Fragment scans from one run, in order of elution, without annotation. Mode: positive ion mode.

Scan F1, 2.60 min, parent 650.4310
184.070 185
468.781 29
546.279 21
563.384 21
563.404 21
563.428 31
648.337 11
650.439 999

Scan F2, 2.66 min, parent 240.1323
73.035 81
85.040 963
117.078 153
127.086 999
155.110 117
158.154 119
195.126 264
198.083 100
198.101 199
198.127 133
198.159 133
223.118 458

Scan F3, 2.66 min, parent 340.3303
59.064 999
73.032 244
88.124 54
95.090 167
102.132 267
131.071 98
158.990 108
171.073 112
211.095 166
239.156 177
257.170 46
281.148 96
282.277 48
305.219 150
323.291 103

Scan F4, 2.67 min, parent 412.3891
59.065 200
88.115 236
88.125 39
100.111 422
325.285 200
395.283 220
412.390 999

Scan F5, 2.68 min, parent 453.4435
88.109 82
100.112 348
349.204 650
400.343 348
436.367 999
453.442 370

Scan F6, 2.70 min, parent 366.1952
88.113 327
88.122 69
127.091 50
139.009 98
201.043 46
201.055 97
223.074 53
223.109 53
279.092 999
279.120 79
283.148 45
286.895 75
349.311 83
349.319 116

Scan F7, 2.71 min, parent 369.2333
88.112 999
127.087 44
187.146 72
197.129 92
259.240 42
295.194 45
309.208 552
369.235 444

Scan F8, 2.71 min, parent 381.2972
88.106 41
100.112 200
100.121 56
102.121 95
103.132 42
133.100 33
143.151 29
151.078 36
154.933 36
172.944 188
172.975 19
195.119 68
195.141 30
200.888 41
214.962 32
214.982 75
214.995 64
216.933 75
233.019 44
252.161 35
258.964 12
258.983 82
260.954 229
279.092 36
279.936 12
280.163 202
293.132 25
296.149 37
321.207 52
381.292 999

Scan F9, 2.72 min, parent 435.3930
59.064 19
88.110 6
123.113 31
123.122 22
256.950 11
256.972 22
269.013 11
348.339 26
351.154 19
352.208 28
362.303 112
375.024 27
435.394 999

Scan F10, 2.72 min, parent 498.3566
216.062 124
294.316 284
312.325 137
372.969 87
448.311 151
466.328 999
498.353 84

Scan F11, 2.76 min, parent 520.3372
176.992 61
195.002 223
238.046 152
445.269 265
459.268 15
462.378 17
485.256 18
488.309 356
520.335 999

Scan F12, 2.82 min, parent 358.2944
87.046 79
152.058 55
212.232 43
228.093 31
229.043 56
256.964 215
298.276 173
341.096 712
358.295 999

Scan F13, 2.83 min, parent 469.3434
88.112 24
89.064 48
283.179 49
284.169 21
284.185 28
295.308 72
295.325 58
297.322 58
313.335 59
426.302 52
451.325 152
469.341 999

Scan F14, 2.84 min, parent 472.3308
104.990 80
161.017 64
161.024 43
349.322 42
411.284 239
429.293 901
454.309 72
472.334 999

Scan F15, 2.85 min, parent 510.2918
104.109 93
167.980 41
184.073 180
449.238 424
467.251 18
492.358 51
510.293 999

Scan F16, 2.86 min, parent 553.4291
88.115 150
236.955 43
294.318 72
448.326 159
466.329 999
495.370 204
504.266 47
510.256 143
553.437 834

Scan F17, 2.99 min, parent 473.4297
88.113 654
473.431 999

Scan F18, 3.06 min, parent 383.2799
323.227 999

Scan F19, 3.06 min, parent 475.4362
88.114 159
148.996 367
181.951 137
251.053 430
295.195 233
307.123 178
327.283 276
363.171 614
376.294 66
390.283 268
419.244 104
434.196 283
458.275 145
475.439 999

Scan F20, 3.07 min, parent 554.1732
207.030 156
223.066 363
266.986 72
266.999 248
281.051 255
281.058 90
355.066 677
371.100 999
503.108 102
554.167 256
554.179 96

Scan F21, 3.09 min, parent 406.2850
59.063 118
111.081 290
122.989 407
149.134 224
266.174 999
281.056 924
283.265 515
285.956 310
297.076 791
323.218 495
324.215 165
324.232 826
324.238 826
346.224 342
346.364 171
348.290 171
365.248 702
389.119 181
389.333 544

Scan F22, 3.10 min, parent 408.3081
81.021 70
149.023 999
167.035 174
178.120 53
206.152 46
221.173 350
222.182 41
248.164 53
250.178 539
261.150 52
266.172 229
279.152 47
279.166 87
307.252 66
362.306 126
367.282 58
391.285 834
406.296 131
408.306 724

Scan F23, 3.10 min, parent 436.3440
83.089 28
84.085 23
127.009 35
149.022 216
149.035 93
165.032 32
183.945 25
365.328 72
367.277 120
367.298 24
383.332 106
391.284 245
395.244 50
401.338 133
419.121 38
419.272 13
419.310 51
436.347 999

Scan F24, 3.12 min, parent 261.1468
71.952 74
98.977 999
99.978 342
139.998 206
141.009 103
141.047 103
159.037 357
159.999 110

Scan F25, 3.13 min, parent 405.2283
59.071 21
323.222 490
345.214 113
364.256 69
405.226 999

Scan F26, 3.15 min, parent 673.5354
329.242 999
367.279 173
389.263 43
613.485 50
673.536 596

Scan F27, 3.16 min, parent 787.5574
309.207 241
367.281 57
383.257 91
443.261 984
503.197 72
635.482 52
653.502 83
667.505 171
727.543 366
787.559 999

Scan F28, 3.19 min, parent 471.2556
327.284 59
328.292 544
411.289 53
413.263 187
413.274 67
436.298 255
454.244 28
454.301 259
471.253 999

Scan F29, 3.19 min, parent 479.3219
59.064 163
88.114 101
88.125 14
89.121 7
309.210 110
323.240 17
419.226 10
420.205 40
443.199 10
479.326 999

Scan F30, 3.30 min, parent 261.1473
98.976 999
99.980 439
99.994 117
139.994 253
141.038 185
149.083 48
158.996 270
159.031 688
160.042 778
177.082 155
201.054 442
201.073 55

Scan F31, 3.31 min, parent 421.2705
88.118 66
113.000 348
169.027 999
198.965 219
212.948 62
257.001 297
338.976 182
361.059 80

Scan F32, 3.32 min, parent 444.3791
59.063 266
175.919 25
310.219 11
311.297 23
315.177 80
323.217 12
324.225 75
427.292 13
427.307 43
444.380 999

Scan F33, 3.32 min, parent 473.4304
88.078 40
88.114 944
413.266 530
413.314 43
473.430 999

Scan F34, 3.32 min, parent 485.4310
83.084 23
100.113 494
323.224 100
324.240 62
384.255 67
425.235 141
444.242 54
444.257 174
485.432 999

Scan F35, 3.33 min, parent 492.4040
60.085 45
102.128 999
307.109 104
363.172 177
419.232 122
433.275 136
434.282 324
475.279 61
475.299 152
492.401 815

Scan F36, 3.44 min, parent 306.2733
84.082 12
88.113 279
88.120 59
101.062 20
113.059 131
122.027 30
123.076 22
129.085 23
139.005 16
151.088 58
179.069 27
183.980 18
202.010 67
203.997 39
219.178 30
288.211 46
289.131 34
289.206 23
289.241 11
289.278 115
306.277 999

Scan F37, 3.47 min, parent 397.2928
155.033 85
173.044 105
285.160 112
285.173 19
397.294 999

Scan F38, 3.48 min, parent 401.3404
88.114 55
95.089 29
135.113 18
175.121 19
189.126 32
207.209 21
365.325 24
383.331 412
401.342 999

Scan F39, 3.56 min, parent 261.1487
98.975 999
99.978 175
99.993 47
140.003 279
140.999 51
141.011 93
141.041 70
158.995 124
159.029 248
159.999 129
160.011 45
160.033 308
177.091 47
200.016 67
201.062 217
220.060 52

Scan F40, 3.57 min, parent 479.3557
88.114 999
89.117 217

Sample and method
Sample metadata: run type: pooled QC
Dataset: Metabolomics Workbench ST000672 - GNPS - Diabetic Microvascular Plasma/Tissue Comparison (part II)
